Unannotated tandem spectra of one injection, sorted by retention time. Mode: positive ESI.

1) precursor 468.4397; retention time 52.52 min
- 311.309 13
- 328.364 18
- 368.409 100
- 369.227 5
- 412.399 8

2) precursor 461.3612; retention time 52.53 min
- 83.097 7
- 99.090 42
- 113.095 8
- 141.089 75
- 149.017 20
- 155.121 62
- 289.092 100
- 301.986 5
- 303.114 82
- 307.165 46
- 321.179 37
- 405.471 4
- 415.294 7
- 442.453 5
- 443.457 43

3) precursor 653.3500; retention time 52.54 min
- 277.215 5
- 279.096 7
- 296.367 23
- 297.314 30
- 322.117 20
- 323.085 8
- 324.100 25
- 341.380 5
- 569.464 9
- 597.507 17
- 634.396 6
- 635.574 40
- 636.398 100

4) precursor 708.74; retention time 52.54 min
- 184.073 100
- 185.077 29
- 186.078 18
- 354.373 19
- 355.376 19

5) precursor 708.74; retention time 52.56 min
- 184.048 17
- 185.050 6
- 186.060 4
- 354.401 100
- 355.364 96
- 652.406 14
- 662.442 18
- 690.599 5

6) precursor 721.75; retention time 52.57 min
- 184.088 49
- 185.067 8
- 354.427 4
- 364.345 5
- 368.413 100
- 597.556 14
- 598.658 4
- 661.517 40
- 665.393 22
- 703.603 12
- 704.658 8

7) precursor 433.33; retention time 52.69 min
- 99.120 21
- 109.108 7
- 123.125 9
- 127.116 73
- 137.145 7
- 141.117 82
- 149.046 31
- 151.187 5
- 191.181 8
- 275.118 100
- 289.166 87
- 293.189 37
- 307.192 32
- 320.993 5
- 359.440 5
- 363.381 7
- 377.259 21
- 397.435 5
- 414.463 15
- 415.442 79
- 416.408 7

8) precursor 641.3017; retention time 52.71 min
- 267.220 56
- 340.015 21
- 623.018 7
- 624.199 100

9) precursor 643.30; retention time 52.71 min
- 267.325 24
- 269.272 16
- 340.114 7
- 342.011 8
- 626.215 100

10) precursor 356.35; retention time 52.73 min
- 328.321 100
- 356.354 11

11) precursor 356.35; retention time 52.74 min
- 282.315 5
- 328.314 100

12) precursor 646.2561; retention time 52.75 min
- 309.281 11
- 362.357 5
- 506.521 4
- 533.692 5
- 534.554 11
- 583.513 5
- 585.520 5
- 586.622 9
- 587.677 8
- 588.631 4
- 589.358 7
- 590.541 18
- 600.410 10
- 602.780 4
- 610.907 7
- 627.619 43
- 628.620 100
- 629.406 21
- 637.479 6

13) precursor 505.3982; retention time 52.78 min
- 151.163 5
- 392.390 58
- 393.377 5
- 445.465 5
- 447.515 7
- 449.355 24
- 459.524 9
- 475.505 12
- 486.557 8
- 487.458 100
- 488.458 10

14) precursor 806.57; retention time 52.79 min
- 184.061 100
- 622.564 5
- 746.614 27
- 747.582 13

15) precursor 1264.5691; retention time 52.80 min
- 289.254 9
- 297.366 8
- 307.312 31
- 308.336 9
- 309.251 100
- 310.303 55
- 311.343 10
- 351.038 23
- 382.322 8
- 395.402 12
- 481.555 10
- 551.390 10
- 575.770 7
- 655.555 9
- 782.762 31
- 783.776 10
- 894.812 9
- 984.379 9
- 1063.864 14
- 1123.970 8
- 1134.969 9
- 1171.305 8
- 1189.129 11
- 1191.970 7
- 1193.514 10
- 1240.639 13
- 1247.092 18
- 1248.281 14

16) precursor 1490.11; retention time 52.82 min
- 732.554 94
- 746.593 13
- 758.599 100
- 772.604 15
- 915.645 5
- 941.631 6
- 1431.090 5

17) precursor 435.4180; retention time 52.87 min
- 95.085 62
- 97.101 41
- 109.101 88
- 111.117 38
- 113.060 27
- 121.101 13
- 123.080 13
- 123.117 86
- 137.096 17
- 137.133 100
- 141.091 22
- 149.132 12
- 151.112 12
- 151.148 45
- 155.107 14
- 163.148 14
- 165.127 26
- 165.164 27
- 179.143 24
- 179.179 28
- 183.138 54
- 193.159 14
- 193.195 13
- 207.174 23
- 221.190 19
- 249.221 15
- 417.409 31
- 435.416 26

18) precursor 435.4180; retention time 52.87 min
- 123.113 5
- 137.101 6
- 151.130 6
- 165.145 6
- 179.169 6
- 183.115 6
- 207.228 6
- 221.280 5
- 225.187 7
- 239.187 7
- 249.226 6
- 253.186 9
- 263.236 5
- 267.219 11
- 281.218 12
- 291.264 9
- 295.267 16
- 305.315 5
- 309.257 17
- 323.289 14
- 333.322 6
- 337.319 15
- 351.331 20
- 365.417 11
- 379.296 11
- 389.421 6
- 399.408 12
- 417.371 100

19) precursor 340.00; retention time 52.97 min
- 91.008 5
- 104.016 3
- 105.024 4
- 121.019 6
- 124.023 2
- 130.991 52
- 196.983 13
- 216.990 3
- 218.985 6
- 230.021 4
- 263.011 3
- 276.043 55
- 340.005 100

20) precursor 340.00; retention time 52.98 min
- 104.076 10
- 109.148 6
- 121.111 4
- 131.045 7
- 177.177 4
- 197.107 6
- 218.967 10
- 227.276 4
- 228.082 4
- 230.212 6
- 262.859 17
- 268.188 6
- 269.027 5
- 276.005 100
- 280.301 9
- 294.344 6
- 296.333 5
- 298.309 5
- 304.277 20
- 305.379 6
- 311.382 10
- 323.394 24

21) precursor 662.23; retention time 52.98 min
- 184.073 5
- 203.143 5
- 255.231 4
- 283.264 6
- 307.262 9
- 309.278 6
- 311.294 5
- 493.246 6
- 549.312 48
- 550.315 44
- 605.374 93
- 606.379 100

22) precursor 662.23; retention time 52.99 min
- 307.346 5
- 549.359 14
- 550.372 14
- 605.407 97
- 606.494 100
- 643.669 8
- 644.651 25
- 645.555 5

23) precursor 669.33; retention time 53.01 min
- 193.215 5
- 255.204 28
- 256.307 10
- 295.185 28
- 311.275 4
- 340.044 8
- 396.270 4
- 475.422 4
- 482.835 4
- 511.529 5
- 523.490 4
- 525.481 6
- 544.566 100
- 545.520 68
- 568.626 8
- 571.456 5
- 592.960 5
- 611.523 7
- 613.387 39
- 633.628 6
- 650.625 27
- 651.604 86
- 652.463 43
- 653.892 4
- 660.716 5

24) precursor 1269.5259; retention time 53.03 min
- 269.329 5
- 308.283 7
- 309.275 29
- 310.335 6
- 353.421 12
- 355.241 6
- 511.539 6
- 681.676 6
- 732.802 18
- 733.767 5
- 739.518 6
- 757.651 6
- 758.657 100
- 759.643 62
- 760.671 24
- 798.697 13
- 858.665 41
- 859.603 9
- 907.311 4
- 920.938 6
- 978.808 6
- 984.780 5
- 1069.664 6
- 1135.793 16
- 1223.056 8
- 1234.248 5
- 1251.212 12
- 1252.037 7

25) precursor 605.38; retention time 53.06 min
- 493.250 34
- 549.313 100
- 605.375 47

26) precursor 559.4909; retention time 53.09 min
- 405.413 18
- 447.394 100
- 487.507 5
- 541.554 9
- 544.505 14

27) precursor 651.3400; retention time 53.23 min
- 277.304 6
- 295.261 39
- 321.973 62
- 591.512 6
- 595.438 17
- 606.373 10
- 632.711 8
- 634.177 100

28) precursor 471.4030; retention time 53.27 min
- 114.089 5
- 117.018 47
- 135.029 100
- 233.835 8
- 280.193 7
- 281.762 7
- 295.186 6
- 311.122 7
- 385.652 6
- 409.109 8
- 461.847 7

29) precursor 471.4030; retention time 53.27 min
- 113.085 4
- 134.995 45
- 201.091 5
- 247.085 35
- 357.799 5
- 359.201 100

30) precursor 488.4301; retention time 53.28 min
- 148.978 8
- 432.320 15
- 444.421 16
- 470.499 64
- 471.425 100

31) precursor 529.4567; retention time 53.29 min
- 149.122 6
- 202.135 6
- 203.158 8
- 204.202 7
- 205.118 6
- 217.124 7
- 219.005 7
- 220.205 16
- 221.248 13
- 235.289 5
- 259.809 7
- 310.369 6
- 323.265 6
- 328.365 17
- 329.376 4
- 333.300 6
- 357.384 6
- 384.432 9
- 398.400 5
- 412.482 85
- 455.432 5
- 471.524 5
- 473.213 42
- 492.687 8
- 493.554 7
- 501.519 8
- 511.580 100
- 512.452 21

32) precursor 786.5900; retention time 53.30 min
- 184.073 100
- 185.077 21
- 186.078 10

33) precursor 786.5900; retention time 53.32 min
- 184.039 100
- 185.040 26
- 186.054 12
- 645.685 5

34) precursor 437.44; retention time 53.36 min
- 95.091 5
- 97.122 5
- 109.048 10
- 123.070 12
- 125.135 9
- 137.113 5
- 149.115 12
- 151.100 7
- 165.123 5
- 167.197 6
- 177.210 5
- 191.168 16
- 233.221 6
- 353.350 4
- 379.404 5
- 381.114 19
- 401.442 34
- 419.391 100
- 420.377 5

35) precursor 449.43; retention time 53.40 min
- 99.108 9
- 123.095 9
- 137.093 10
- 141.117 23
- 142.138 17
- 151.106 12
- 179.179 9
- 197.131 9
- 207.202 8
- 211.166 11
- 225.156 17
- 239.203 14
- 253.225 14
- 267.236 20
- 281.256 20
- 290.183 18
- 291.165 25
- 295.207 18
- 309.275 28
- 323.274 24
- 337.319 15
- 351.321 13
- 365.334 19
- 379.345 13
- 393.370 13
- 403.434 16
- 413.434 12
- 431.477 100

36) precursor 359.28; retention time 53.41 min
- 89.036 11
- 97.124 6
- 124.985 18
- 135.042 75
- 149.196 31
- 155.107 8
- 163.125 41
- 165.060 10
- 191.191 76
- 207.243 30
- 233.134 16
- 247.199 49
- 251.150 7
- 267.216 16
- 271.332 9
- 275.268 12
- 285.103 6
- 297.252 7
- 299.368 7
- 301.196 6
- 303.247 43
- 311.256 8
- 313.357 7
- 322.029 8
- 329.393 29
- 331.412 86
- 341.227 100
- 342.210 10

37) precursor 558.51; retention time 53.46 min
- 95.086 30
- 109.101 38
- 123.080 37
- 123.117 43
- 132.846 30
- 149.060 100
- 151.148 43
- 187.785 29
- 187.794 31
- 204.102 93
- 205.104 42
- 205.214 32
- 209.826 39
- 260.910 30
- 264.826 29
- 267.267 90
- 272.758 27
- 281.024 32
- 392.385 62
- 394.404 55
- 413.450 54
- 446.245 52
- 446.904 35
- 448.324 31
- 502.307 83
- 540.467 60

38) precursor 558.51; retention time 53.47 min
- 149.166 5
- 204.228 5
- 219.220 6
- 249.180 4
- 259.242 6
- 267.310 6
- 320.292 4
- 405.472 5
- 447.496 15
- 475.412 4
- 485.514 5
- 486.524 10
- 494.942 5
- 499.488 5
- 500.489 9
- 501.664 13
- 502.465 25
- 503.453 7
- 512.536 5
- 514.558 8
- 523.528 7
- 539.802 12
- 540.604 100
- 541.601 41
- 542.617 5
- 544.557 6
- 549.442 12
- 550.093 4

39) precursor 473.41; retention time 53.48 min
- 88.987 5
- 132.102 9
- 134.974 45
- 136.007 16
- 137.023 14
- 247.189 16
- 248.116 21
- 249.216 18
- 342.375 12
- 359.384 14
- 360.307 61
- 361.249 100
- 415.423 4
- 417.254 30
- 454.512 8
- 455.449 23
- 456.274 6

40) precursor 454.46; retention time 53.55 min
- 123.152 7
- 167.173 10
- 394.454 5
- 401.435 12
- 408.488 5
- 419.469 100
- 422.430 4
- 436.479 33
- 437.439 39

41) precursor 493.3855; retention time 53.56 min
- 109.135 7
- 111.127 5
- 123.111 10
- 137.183 5
- 151.174 11
- 165.210 5
- 179.167 5
- 193.235 8
- 207.193 4
- 309.307 5
- 323.266 4
- 352.428 10
- 353.379 5
- 365.387 5
- 381.284 97
- 382.289 6
- 435.520 6
- 437.233 71
- 438.122 4
- 447.448 5
- 448.405 14
- 449.551 7
- 457.514 13
- 474.503 22
- 475.497 100
- 476.431 8

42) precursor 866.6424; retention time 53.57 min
- 184.020 25
- 681.011 7
- 681.639 100
- 781.706 7
- 807.672 9
- 808.719 43
- 831.575 5
- 848.805 17
- 849.683 8

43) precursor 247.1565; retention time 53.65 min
- 124.123 100
- 135.141 4
- 149.112 11
- 163.181 12
- 187.049 8
- 191.219 24
- 201.228 9
- 205.190 20
- 229.284 32
- 230.223 4

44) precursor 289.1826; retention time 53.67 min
- 95.085 24
- 106.086 77
- 121.100 31
- 135.117 54
- 139.903 22
- 147.036 23
- 163.147 30
- 191.179 33
- 193.224 24
- 199.038 25
- 207.250 28
- 228.204 56
- 234.898 24
- 271.203 39
- 289.180 100

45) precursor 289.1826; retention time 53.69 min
- 114.144 13
- 145.113 8
- 149.173 20
- 151.087 13
- 159.096 7
- 165.199 10
- 172.039 6
- 205.008 26
- 205.979 6
- 211.025 8
- 219.210 22
- 226.277 6
- 229.214 43
- 233.279 8
- 253.290 6
- 271.234 100
- 272.303 22

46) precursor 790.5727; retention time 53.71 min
- 184.133 13
- 605.649 100
- 649.598 41

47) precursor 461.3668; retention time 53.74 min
- 85.111 43
- 99.094 41
- 113.130 8
- 141.120 79
- 149.031 16
- 155.133 58
- 167.146 5
- 222.154 5
- 289.111 100
- 303.117 79
- 307.160 42
- 321.208 33
- 403.475 5
- 404.385 10
- 405.397 7
- 442.412 7
- 443.454 40

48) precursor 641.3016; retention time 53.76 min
- 249.284 4
- 267.211 58
- 339.984 20
- 623.101 5
- 624.198 100

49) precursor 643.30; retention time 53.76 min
- 267.331 30
- 268.280 16
- 269.303 13
- 340.029 5
- 341.028 6
- 342.053 9
- 625.418 18
- 626.345 100

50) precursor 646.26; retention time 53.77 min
- 270.318 7
- 276.193 5
- 309.271 4
- 343.028 5
- 514.432 4
- 544.575 5
- 548.671 9
- 572.552 6
- 585.668 9
- 587.634 9
- 588.563 14
- 589.528 15
- 590.490 18
- 600.825 7
- 601.603 10
- 603.692 6
- 604.625 4
- 609.701 5
- 614.714 7
- 615.572 5
- 616.711 6
- 627.692 63
- 628.647 100
- 629.434 27
- 637.288 5

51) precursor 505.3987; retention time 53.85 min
- 183.165 5
- 239.243 4
- 347.339 5
- 361.371 5
- 392.467 23
- 445.425 6
- 449.366 31
- 459.475 5
- 469.573 9
- 475.559 5
- 476.691 5
- 486.495 9
- 487.520 100

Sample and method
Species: Homo sapiens
Mass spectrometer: LTQ Orbitrap Velos
Extract: MPLEx chloroform phase (lipids)
Treatment: icMERS-CoV infection
Material: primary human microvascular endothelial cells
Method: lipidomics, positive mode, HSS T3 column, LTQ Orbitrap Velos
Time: 48 h
Data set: Primary human microvascular endothelial cells lipidome response to an icMERS (GNPS)
Tags: omics, lipidomics, MERS-CoV
